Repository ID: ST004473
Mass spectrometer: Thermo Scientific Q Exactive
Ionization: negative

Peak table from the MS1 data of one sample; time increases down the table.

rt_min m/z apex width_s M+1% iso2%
13.70 277.033 1.5e6 8 8 -
13.70 203.869 5.8e5 78 - -
13.70 195.034 5.7e5 22 - -
13.70 194.842 2.8e5 8 - -
13.70 98.956 2.8e5 28 - -
13.70 523.999 2.6e5 15 - -
13.70 96.896 2.6e5 13 - -
13.70 78.932 2.2e5 10 - -
13.73 158.925 1.5e6 15 - -
13.73 412.883 1.4e6 17 - -
13.73 254.913 8.7e5 13 - -
13.73 159.965 6.9e5 78 - -
13.73 78.982 5.5e5 19 - -
13.73 134.943 5.3e5 22 - -
13.73 129.056 5.0e5 381 - -
13.73 198.983 4.9e5 34 - -
13.73 404.054 3.2e5 19 - -
13.73 610.800 3.1e5 17 - -
13.73 88.988 2.9e5 28 - -
13.73 608.837 2.4e5 19 - -
13.73 140.977 2.2e5 24 - -
13.73 481.978 2.2e5 19 - -
13.73 294.872 2.1e5 20 - -
13.73 97.044 2.1e5 20 - -
13.73 216.028 2.1e5 17 - -
13.73 236.903 2.0e5 10 - -
13.73 217.836 1.9e5 63 - -
13.76 488.878 1.3e6 15 - -
13.76 75.009 1.1e6 11 - -
13.76 512.823 6.3e5 15 - -
13.76 334.880 6.1e5 15 - -
13.76 510.859 5.9e5 17 - -
13.76 586.855 5.6e5 15 - -
13.76 205.867 5.0e5 86 - -
13.76 97.974 4.8e5 20 - -
13.76 414.846 4.6e5 13 - -
13.76 278.950 3.0e5 13 - -
13.76 336.994 2.6e5 24 - -
13.76 392.905 1.9e5 8 - -
13.78 451.126 1.1e6 13 - -
13.78 96.932 8.0e5 8 - -
13.78 198.918 7.2e5 24 - -
13.78 549.103 3.0e5 13 - -
13.78 78.986 2.6e5 8 - -
13.81 132.946 1.5e6 26 - -
13.81 97.007 1.4e6 19 - -
13.81 413.171 8.0e5 15 - -
13.81 353.150 6.4e5 13 - -
13.81 195.031 5.9e5 15 - -
13.81 78.981 5.4e5 7 - -
13.81 177.010 2.1e5 21 - -
13.84 74.025 1.2e6 16 - -
13.84 97.043 2.3e5 19 - -
13.87 194.937 1.2e6 17 - -
13.87 78.937 3.9e5 12 - -
13.87 194.862 3.7e5 7 - -
13.87 521.983 2.3e5 22 - -
13.90 126.905 5.0e5 21 - -
13.90 175.947 2.1e5 36 - -
13.99 97.006 8.3e5 14 - -
13.99 147.030 5.3e5 140 - -
13.99 126.905 5.2e5 9 - -
13.99 211.001 2.3e5 16 - -
14.02 237.989 2.7e5 12 - -
14.05 140.012 1.3e6 15 - -
14.05 423.030 4.3e5 18 10 -
14.05 95.980 2.7e5 17 - -
14.10 98.967 2.1e5 31 - -
14.13 126.905 4.4e5 7 - -
14.13 154.943 2.3e5 80 - -
14.16 97.000 1.4e6 7 - -
14.28 97.000 1.2e6 12 - -
14.36 378.013 6.2e5 30 - -
14.36 475.990 2.2e5 33 - -
14.39 242.199 2.2e5 20 - -
14.42 182.059 3.6e5 40 - -
14.42 362.039 2.0e5 32 - -
14.44 244.059 7.4e5 35 8 -
14.44 425.146 2.7e5 22 - -
14.47 218.036 4.1e5 34 - -
14.47 98.967 2.5e5 65 - -
14.47 324.083 2.4e5 32 - -
14.50 96.933 3.5e5 22 - -
14.50 122.985 3.4e5 37 - -
14.58 337.002 5.1e5 19 13 43
14.61 96.939 8.8e5 22 - -
14.64 112.986 7.7e5 174 - -
14.64 97.006 2.9e5 38 - -
14.69 97.001 7.7e5 10 - -
14.69 126.905 4.6e5 17 - -
14.78 76.970 2.8e5 73 - -
14.83 97.000 7.7e5 17 - -
14.89 96.932 2.5e5 12 - -
15.02 126.905 5.0e5 14 - -
15.03 96.999 6.5e5 5 - -
15.03 106.041 2.7e5 2 - -
15.04 97.001 6.3e5 3 - -
15.06 96.934 2.0e5 8 - -
15.07 97.006 2.3e5 5 - -
15.07 126.905 5.7e5 3 - -
15.08 96.939 3.8e5 1 - -
15.10 96.933 2.1e5 3 - -
15.14 126.905 5.3e5 3 - -
15.14 74.025 5.5e5 1 - -
15.14 96.933 2.2e5 10 - -
15.18 74.025 5.3e5 5 - -
15.19 97.000 6.1e5 7 - -
15.19 76.970 3.2e5 53 - -
15.19 96.933 1.9e5 2 - -
15.27 74.025 5.1e5 3 - -
15.27 98.967 1.9e5 26 - -
15.28 126.905 5.7e5 3 - -
15.28 272.884 2.0e5 58 - -
15.30 96.933 2.1e5 7 - -
15.31 97.000 5.5e5 3 - -
15.32 194.906 1.3e6 64 - -
15.32 126.905 5.7e5 10 - -
15.32 195.906 2.2e5 62 - -
15.33 96.939 5.6e5 4 - -
15.36 96.939 5.3e5 2 - -
15.40 74.025 4.9e5 10 - -
15.40 97.001 5.2e5 1 - -
15.41 97.000 5.7e5 5 - -
15.41 96.933 2.1e5 1 - -
15.43 96.939 5.6e5 2 - -
15.46 132.868 7.9e5 16 - -
15.46 134.865 4.9e5 14 - -
15.46 136.863 2.2e5 14 - -
15.46 96.939 5.1e5 2 - -
15.48 97.000 5.8e5 4 - -
15.48 126.905 4.7e5 4 - -
15.50 96.939 5.8e5 3 - -
15.50 97.006 2.1e5 8 - -
15.54 97.001 4.5e5 2 - -
15.55 97.000 6.1e5 2 - -
15.55 126.905 5.1e5 1 - -
15.55 96.932 2.2e5 5 - -
15.59 96.939 6.2e5 5 - -
15.62 97.000 6.6e5 2 - -
15.62 97.006 1.9e5 2 - -
15.64 97.000 6.6e5 2 - -
15.65 96.939 7.5e5 5 - -
15.66 111.009 3.9e5 52 - -
15.67 126.905 5.5e5 6 - -
15.69 97.000 7.5e5 2 - -
15.69 96.933 2.7e5 5 - -
15.75 126.905 5.7e5 7 - -
15.76 96.933 3.3e5 12 - -
15.78 97.000 8.2e5 3 - -
15.79 97.006 3.1e5 6 - -
15.79 96.934 2.9e5 7 - -
15.80 197.895 3.4e5 66 14 -
15.80 96.939 8.2e5 1 - -
15.80 117.019 3.6e5 49 - -
15.81 126.905 5.3e5 5 - -
15.85 97.000 8.8e5 4 - -
15.86 105.038 8.9e5 138 - -
15.86 96.939 8.2e5 2 - -
15.86 97.006 3.2e5 4 - -
15.87 97.000 8.6e5 1 - -
15.89 96.939 9.0e5 6 - -
15.91 97.000 9.1e5 3 - -
15.91 126.905 5.0e5 8 - -
15.96 97.007 3.2e5 2 - -
15.97 97.000 9.4e5 3 - -
15.97 96.932 2.8e5 6 - -
15.97 254.959 2.0e5 63 - -
15.98 96.939 9.3e5 3 - -
15.98 122.033 1.9e5 3 - -
16.00 412.883 2.4e5 54 - -
16.00 292.924 1.1e6 48 - -
16.00 96.933 3.4e5 8 - -
16.02 96.933 3.1e5 2 - -
16.03 97.000 9.4e5 6 - -
16.03 126.905 4.7e5 3 - -
16.05 98.972 3.6e5 37 - -
16.08 96.933 3.4e5 4 - -
16.08 74.025 3.9e5 44 - -
16.09 76.970 2.3e5 18 - -
16.10 97.001 8.7e5 2 - -
16.10 97.006 3.1e5 4 - -
16.11 122.033 1.9e5 17 - -
16.11 96.933 3.2e5 6 - -
16.11 334.880 2.8e5 59 - -
16.14 96.932 2.0e5 2 - -
16.15 96.940 4.7e5 2 - -
16.16 97.000 9.4e5 6 - -
16.16 116.929 6.0e5 2 - -
16.18 222.135 3.3e5 25 - -
16.18 96.940 2.5e5 2 - -
16.20 96.933 2.9e5 5 - -
16.22 97.000 8.4e5 3 - -
16.22 96.933 2.9e5 2 - -
16.24 96.939 8.1e5 5 - -
16.24 75.009 9.2e5 176 - -
16.24 120.035 3.7e5 191 - -
16.25 96.940 5.7e5 3 - -
16.26 97.000 8.1e5 1 - -
16.28 97.006 2.9e5 4 - -
16.29 97.007 2.5e5 2 - -
16.30 105.038 8.0e5 44 - -
16.31 116.929 6.9e5 9 - -
16.34 97.000 7.9e5 7 - -
16.34 116.929 6.5e5 2 - -
16.34 96.933 2.7e5 2 - -
16.35 106.041 3.1e5 2 - -
16.37 116.929 6.4e5 22 - -
16.39 118.051 3.5e5 4 - -
16.39 76.970 2.5e5 11 - -
16.41 96.933 2.5e5 3 - -
16.42 96.939 7.3e5 2 - -
16.43 97.006 2.5e5 3 - -
16.44 96.939 6.6e5 4 - -
16.45 115.040 8.0e5 353 - -
16.45 97.000 6.7e5 3 - -
16.46 97.001 6.1e5 2 - -
16.46 96.932 2.4e5 3 - -
16.47 97.007 2.4e5 3 - -
16.48 96.933 2.4e5 3 - -
16.50 97.000 6.6e5 4 - -
16.50 96.940 5.1e5 3 - -
16.50 76.970 2.8e5 8 - -
16.51 96.932 2.3e5 2 - -
16.52 106.041 3.0e5 4 - -
16.52 97.006 2.3e5 4 - -
16.54 254.914 9.6e5 72 - -
16.54 97.001 5.9e5 2 - -
16.54 96.933 2.3e5 2 - -
16.55 96.939 6.3e5 4 - -
16.56 97.000 6.2e5 4 - -
16.56 314.881 3.4e5 36 - -
16.56 96.939 3.7e5 2 - -
16.59 252.924 2.8e5 21 - -
16.61 157.006 1.9e5 170 - -
16.62 118.051 3.6e5 28 - -
16.63 156.998 5.1e5 173 - -
16.63 274.873 4.9e5 32 - -
16.65 97.000 5.9e5 1 - -
16.65 96.939 5.8e5 1 - -
16.65 117.019 3.5e5 10 - -
16.65 111.009 3.1e5 16 - -
16.67 120.035 4.2e5 26 - -
16.67 76.970 3.0e5 9 - -
16.67 294.994 1.9e5 18 - -
16.67 195.906 2.9e5 22 - -
16.67 96.933 2.1e5 3 - -
16.68 97.000 5.8e5 2 - -
16.68 272.884 3.8e5 18 - -
16.70 74.025 3.1e5 10 - -
16.71 97.000 5.5e5 3 - -
16.71 96.933 1.9e5 2 - -
16.71 96.977 2.3e5 10 - -
16.72 76.970 3.2e5 7 - -
16.72 95.980 3.9e5 161 - -
16.72 235.954 3.4e5 3 - -
16.73 96.939 5.4e5 6 - -
16.74 140.963 1.1e6 4 - -
16.74 136.991 2.4e5 190 - -
16.75 141.072 8.4e5 3 - -
16.75 96.940 4.4e5 2 - -
16.75 97.001 4.2e5 2 - -
16.76 106.041 9.0e5 2 - -
16.76 83.025 4.2e5 10 - -
16.77 141.082 4.7e5 1 - -
16.77 122.033 2.1e5 22 - -
16.77 117.019 3.7e5 6 - -
16.78 134.973 2.1e5 7 - -
16.78 114.936 1.4e6 6 - -
16.78 156.001 7.6e5 196 - -
16.79 100.986 6.7e5 4 - -
16.79 97.001 3.3e5 2 - -
16.79 116.929 7.5e5 5 - -
16.80 141.083 9.3e5 2 - -
16.80 125.900 6.1e5 4 - -
16.80 116.935 6.0e5 6 - -
16.81 75.009 8.4e5 2 - -
16.81 100.986 7.7e5 7 - -
16.81 298.932 6.6e5 11 - -
16.81 162.960 6.2e5 7 - -
16.81 144.975 4.9e5 10 - -
16.81 220.945 3.8e5 7 - -
16.81 276.950 3.2e5 11 - -
16.81 154.928 1.9e5 15 - -
16.81 240.947 3.4e5 8 - -
16.81 188.939 2.8e5 7 - -
16.82 140.952 1.4e6 2 - -
16.82 228.932 2.7e5 5 - -
16.82 179.976 2.5e5 11 - -
16.82 157.006 2.3e5 18 - -
16.83 299.006 2.1e5 11 - -
16.83 158.939 3.4e5 3 - -
16.83 302.948 3.1e5 7 - -
16.84 258.987 6.0e5 12 - -
16.84 196.984 3.8e5 15 - -
16.84 117.929 2.0e5 3 - -
16.84 352.946 8.2e5 9 11 -
16.84 270.943 7.7e5 7 - -
16.84 156.998 4.8e5 3 - -
16.84 232.979 4.4e5 6 - -
16.84 384.951 2.7e5 8 - -
16.85 262.955 8.8e5 11 - -
16.85 310.935 2.8e5 7 - -
16.85 145.971 2.4e5 4 - -
16.85 119.017 1.5e6 3 - -
16.86 101.981 8.0e5 3 - -
16.86 82.003 2.5e5 4 - -
16.86 181.089 2.2e5 2 - -
16.87 106.041 1.1e6 1 - -
16.87 466.954 2.1e5 5 - -
16.87 118.970 8.7e5 7 - -
16.87 344.959 6.8e5 16 - -
16.87 154.947 3.2e5 5 - -
16.87 98.974 2.7e5 4 - -
16.88 172.958 1.4e6 6 - -
16.88 380.935 4.5e5 12 - -
16.88 181.086 2.6e5 8 - -
16.88 97.001 2.5e5 5 - -
16.88 162.940 2.0e5 2 - -
16.89 200.955 8.5e5 17 - -
16.89 434.949 7.1e5 8 - -
16.89 386.943 5.1e5 12 - -
16.89 196.994 4.6e5 6 - -
16.90 342.979 1.5e6 64 8 -
16.90 304.940 4.9e5 9 - -
16.90 261.979 2.8e5 11 - -
16.90 180.934 2.5e5 6 - -
16.90 248.986 2.4e5 5 - -
16.91 156.998 4.6e5 21 - -
16.92 140.967 2.9e5 2 - -
16.92 412.967 2.8e5 7 - -
16.92 222.916 1.1e6 6 - -
16.92 141.234 2.5e5 2 - -
16.92 430.984 1.9e5 2 - -
16.93 166.984 6.0e5 7 - -
16.93 494.970 4.9e5 16 - -
16.93 82.003 3.6e5 5 - -
16.93 140.800 2.9e5 4 - -
16.93 224.999 8.9e5 49 - -
16.93 140.958 3.6e5 2 - -
16.93 263.151 2.3e5 7 - -
16.93 696.932 2.0e5 2 - -
16.93 529.970 2.0e5 5 - -
16.93 122.025 1.9e5 11 - -
16.94 78.959 1.6e6 5 - -
16.94 223.129 1.1e6 6 - -
16.94 305.197 5.9e5 4 - -
16.94 386.788 2.6e5 5 - -
16.94 171.028 2.1e5 6 - -
16.94 450.980 1.6e6 18 15 -
16.94 118.970 1.1e6 26 - -
16.94 140.950 5.3e5 2 - -
16.94 121.014 3.8e5 4 - -
16.94 227.005 3.5e5 4 - -
16.95 197.049 7.6e5 16 - -
16.95 550.950 5.3e5 25 - -
16.95 369.981 2.0e5 2 - -
16.95 200.973 1.9e5 5 - -
16.95 532.983 1.2e6 29 - -
16.95 304.849 4.9e5 5 - -
16.95 283.962 2.6e5 8 - -
16.95 97.027 2.3e5 1 - -
16.96 180.038 5.7e5 11 - -
16.96 142.075 4.5e5 6 - -
16.96 387.272 4.0e5 4 - -
16.96 265.075 4.0e5 8 - -
16.96 630.960 2.1e5 5 - -
16.97 222.913 1.5e6 8 4 -
16.97 304.853 1.0e6 6 - -
16.97 122.022 8.0e5 25 - -
16.97 462.938 3.0e5 12 - -
16.97 180.931 2.8e5 10 - -
16.97 720.951 2.4e5 3 - -
16.97 516.952 6.3e5 13 - -
16.97 106.041 4.2e5 1 - -
16.97 386.780 4.2e5 2 - -
16.97 480.967 2.5e5 3 - -
16.97 221.031 2.5e5 4 - -
16.97 262.875 2.1e5 9 - -
16.97 636.995 2.0e5 4 - -
16.97 510.974 2.0e5 3 - -
16.97 674.950 2.0e5 4 - -
16.98 504.971 7.5e5 14 - -
16.98 494.995 2.6e5 4 - -
16.98 576.973 6.1e5 14 - -
16.98 120.017 5.5e5 8 - -
16.98 225.995 4.4e5 9 - -
16.98 183.014 2.9e5 3 - -
16.98 557.953 2.9e5 3 - -
16.98 137.027 2.3e5 6 - -
16.99 180.042 6.0e5 10 - -
16.99 181.035 4.2e5 8 - -
16.99 524.968 3.6e5 6 - -
16.99 120.020 3.5e5 7 - -
16.99 463.970 3.4e5 6 - -
16.99 598.955 8.2e5 12 - -
16.99 387.270 5.7e5 3 - -
16.99 721.959 3.2e5 4 - -
16.99 99.038 3.0e5 3 - -
16.99 638.947 3.0e5 4 - -
16.99 263.149 2.6e5 3 - -
